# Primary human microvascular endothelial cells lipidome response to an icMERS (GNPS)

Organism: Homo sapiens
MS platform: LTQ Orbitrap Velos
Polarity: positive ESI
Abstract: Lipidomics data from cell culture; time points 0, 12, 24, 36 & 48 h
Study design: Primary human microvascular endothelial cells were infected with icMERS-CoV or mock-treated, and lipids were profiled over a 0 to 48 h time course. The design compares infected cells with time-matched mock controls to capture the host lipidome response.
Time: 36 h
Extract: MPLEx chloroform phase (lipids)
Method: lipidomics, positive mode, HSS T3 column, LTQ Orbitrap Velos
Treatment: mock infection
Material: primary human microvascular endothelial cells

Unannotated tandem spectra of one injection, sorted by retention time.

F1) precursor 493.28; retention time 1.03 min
247.1859 = 441
323.1501 = 237
333.2019 = 277
347.1041 = 231
363.2160 = 216
433.1492 = 399
436.8661 = 593
448.6652 = 242
451.3077 = 308
453.3298 = 232
457.4846 = 333
475.0812 = 999
476.2155 = 360
484.9119 = 219

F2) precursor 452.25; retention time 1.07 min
99.1307 = 185
113.1053 = 187
157.1462 = 386
181.0380 = 210
354.8830 = 216
362.3456 = 203
364.3379 = 203
380.2419 = 234
392.1963 = 311
393.2762 = 187
417.2581 = 304
434.2691 = 999
435.1591 = 820
436.0243 = 189

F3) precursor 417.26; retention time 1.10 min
137.1092 = 172
138.0651 = 205
211.1683 = 164
253.2139 = 245
297.8589 = 177
317.2010 = 416
318.8002 = 460
329.0671 = 257
356.8834 = 163
372.3678 = 168
381.3544 = 568
382.3872 = 393
398.8654 = 723
400.3494 = 999

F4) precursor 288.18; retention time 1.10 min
106.0861 = 999
115.0079 = 31
126.9760 = 31
188.1760 = 39
198.0677 = 35
227.2009 = 310
270.2444 = 38

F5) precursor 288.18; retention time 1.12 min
111.1201 = 178
125.1082 = 72
139.1562 = 70
140.9590 = 65
173.1508 = 41
177.1246 = 42
224.2592 = 59
229.9041 = 58
243.1417 = 65
253.1213 = 181
254.2277 = 35
264.9008 = 44
270.1606 = 240
271.1075 = 999

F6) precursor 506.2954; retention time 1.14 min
122.9977 = 406
157.1264 = 199
169.0115 = 361
191.2003 = 196
336.2701 = 224
376.3544 = 281
383.3102 = 213
390.3077 = 196
409.2170 = 200
448.1978 = 249
461.3073 = 255
487.4962 = 454
488.3794 = 647
489.2986 = 999

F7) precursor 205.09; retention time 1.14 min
142.9240 = 234
147.0026 = 276
159.1174 = 402
163.1116 = 315
177.9266 = 205
178.9604 = 351
182.9147 = 392
205.0875 = 999

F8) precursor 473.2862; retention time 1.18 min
207.1478 = 100
283.2304 = 160
287.1213 = 100
341.2379 = 187
343.2625 = 185
353.0659 = 103
361.3504 = 155
374.6631 = 130
389.1176 = 113
413.1925 = 259
417.3021 = 999
438.3692 = 152
455.3846 = 207
456.2058 = 337

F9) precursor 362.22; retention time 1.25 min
97.1033 = 71
99.1330 = 111
112.9786 = 298
157.0341 = 203
285.3234 = 62
299.1208 = 115
302.0732 = 130
305.3073 = 52
309.1425 = 51
317.2706 = 59
327.3064 = 69
344.2430 = 209
345.1636 = 999
347.3222 = 44

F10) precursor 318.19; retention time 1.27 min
97.0752 = 120
99.0327 = 220
111.1381 = 94
113.0736 = 219
127.1178 = 64
137.1787 = 63
157.0107 = 223
169.1661 = 124
171.2011 = 70
225.1991 = 59
251.0002 = 77
273.1639 = 80
283.2276 = 152
301.1596 = 999

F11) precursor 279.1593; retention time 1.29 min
57.0177 = 15
121.0456 = 13
123.1151 = 15
125.0714 = 14
149.0750 = 236
167.1426 = 14
195.1265 = 14
205.0836 = 999
219.2137 = 19
221.2108 = 43
237.8780 = 14
243.2978 = 45
261.1257 = 220
262.1031 = 26

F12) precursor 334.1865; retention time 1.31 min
101.0917 = 150
109.0728 = 196
111.0717 = 156
115.0291 = 192
131.1623 = 362
157.0945 = 408
208.1367 = 120
211.2301 = 271
239.1770 = 205
299.1602 = 284
306.1929 = 400
307.2506 = 211
316.2097 = 999
317.1207 = 584

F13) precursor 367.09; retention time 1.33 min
123.0696 = 35
139.1598 = 22
193.1859 = 29
196.8556 = 27
211.1027 = 24
223.1752 = 26
237.1792 = 27
279.2424 = 39
307.2915 = 37
308.9879 = 999
331.3680 = 72
340.1317 = 350
349.2719 = 341
350.2939 = 57

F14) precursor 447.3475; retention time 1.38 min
85.0009 = 278
149.0897 = 75
172.1357 = 34
211.1375 = 37
289.1067 = 999
307.3190 = 378
350.6537 = 53
359.1973 = 37
387.1463 = 63
412.1147 = 40
416.2292 = 34
429.1735 = 146
430.3603 = 123
431.1805 = 330

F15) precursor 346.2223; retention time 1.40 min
111.0098 = 85
113.0477 = 229
157.0920 = 63
197.1997 = 91
257.1581 = 93
269.0180 = 113
271.2529 = 64
286.0776 = 103
301.1355 = 53
310.3445 = 55
311.2170 = 85
312.0081 = 62
327.9895 = 121
329.1791 = 999

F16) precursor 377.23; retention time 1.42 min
115.1476 = 256
123.0439 = 135
157.1909 = 218
179.0987 = 136
229.2335 = 139
263.2625 = 221
277.0701 = 127
279.1210 = 191
331.2467 = 232
333.7825 = 169
341.3188 = 292
342.2655 = 158
359.0279 = 999
360.0679 = 685

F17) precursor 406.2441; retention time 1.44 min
125.1089 = 163
157.1631 = 396
205.1159 = 156
276.1976 = 565
299.2309 = 277
322.1553 = 160
329.3217 = 290
343.0272 = 175
345.8879 = 270
347.1245 = 155
361.2265 = 181
371.2134 = 785
388.3935 = 989
389.2986 = 999

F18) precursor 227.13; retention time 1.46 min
109.0939 = 47
129.0848 = 14
134.9774 = 11
139.1499 = 14
157.1652 = 12
165.1733 = 43
167.1464 = 135
169.1035 = 999
169.8006 = 59
181.2101 = 183
185.1450 = 82
191.1525 = 494
195.2519 = 27
209.1294 = 737

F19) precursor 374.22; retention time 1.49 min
99.0470 = 79
165.0792 = 59
169.1091 = 76
199.0622 = 86
210.2507 = 72
276.9351 = 49
297.2386 = 69
311.0558 = 80
323.2674 = 79
329.2036 = 129
329.9042 = 57
339.2567 = 160
356.1820 = 177
357.1891 = 999

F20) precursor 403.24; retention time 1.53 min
101.1079 = 131
142.9748 = 102
255.1346 = 91
271.0638 = 112
304.9428 = 605
329.3774 = 136
340.6885 = 128
343.1761 = 191
345.0276 = 128
358.9561 = 282
367.3892 = 150
373.8271 = 117
385.3665 = 999
386.3661 = 500

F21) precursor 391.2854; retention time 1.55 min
97.1354 = 141
113.0509 = 161
114.0112 = 108
149.1225 = 445
150.1067 = 223
157.1107 = 153
169.1499 = 167
279.3017 = 221
280.3249 = 246
329.1723 = 256
348.7325 = 87
357.2281 = 364
374.1944 = 618
375.2745 = 999

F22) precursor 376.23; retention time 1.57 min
97.0813 = 121
99.0112 = 207
113.0940 = 256
115.0733 = 211
157.1189 = 417
169.1556 = 157
271.1729 = 118
299.2891 = 279
313.2255 = 163
317.0405 = 201
332.1524 = 144
341.2567 = 430
358.3174 = 266
359.2229 = 999

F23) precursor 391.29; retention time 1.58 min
149.0235 = 999
167.0338 = 122
318.9932 = 40
376.2268 = 64

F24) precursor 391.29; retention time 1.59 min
149.0165 = 999
166.9442 = 282
235.1367 = 106
260.2027 = 49
261.2151 = 185
262.9535 = 51
270.3022 = 38
279.1897 = 753
314.3823 = 40
349.1563 = 51
356.2325 = 52
369.1459 = 39
373.0714 = 266
374.1441 = 209

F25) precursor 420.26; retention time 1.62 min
99.1038 = 408
101.1369 = 110
113.1416 = 139
123.1544 = 167
157.0500 = 378
171.1193 = 203
212.9250 = 202
329.3127 = 202
333.3110 = 111
356.9651 = 280
375.3589 = 116
385.1662 = 154
402.3110 = 553
403.2401 = 999

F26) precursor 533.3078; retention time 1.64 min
271.2223 = 352
301.1755 = 288
341.2037 = 288
373.3480 = 295
403.1425 = 908
435.0654 = 488
451.0121 = 292
456.1417 = 284
475.1844 = 729
489.0892 = 340
498.2112 = 559
515.2510 = 999
516.4968 = 913
525.4330 = 633

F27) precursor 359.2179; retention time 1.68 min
167.1375 = 160
220.2305 = 120
253.0219 = 156
255.0706 = 112
261.0416 = 106
268.2202 = 99
271.1201 = 134
287.8889 = 129
299.1081 = 203
301.3295 = 126
316.3178 = 120
327.3402 = 119
341.2217 = 999
342.1938 = 350

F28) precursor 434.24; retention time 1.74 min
111.0333 = 108
123.1529 = 174
127.0708 = 99
139.0129 = 108
304.2652 = 163
320.2054 = 155
357.3003 = 114
367.3539 = 90
371.3767 = 208
376.4435 = 110
389.3586 = 124
399.2586 = 354
416.3277 = 477
417.3156 = 999

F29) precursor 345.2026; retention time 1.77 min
143.1017 = 122
167.1344 = 160
203.1016 = 137
213.1844 = 141
239.2924 = 227
247.1946 = 159
255.1116 = 144
271.0461 = 595
289.2482 = 138
299.3661 = 264
310.1486 = 220
318.8783 = 133
327.1899 = 999
328.1519 = 735

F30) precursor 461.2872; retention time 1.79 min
289.1562 = 218
297.0883 = 90
303.1121 = 232
321.3119 = 139
331.3008 = 196
363.1326 = 170
373.2577 = 134
398.1752 = 108
415.2362 = 92
416.1980 = 97
417.1398 = 153
426.2223 = 182
443.0839 = 999
444.2241 = 562
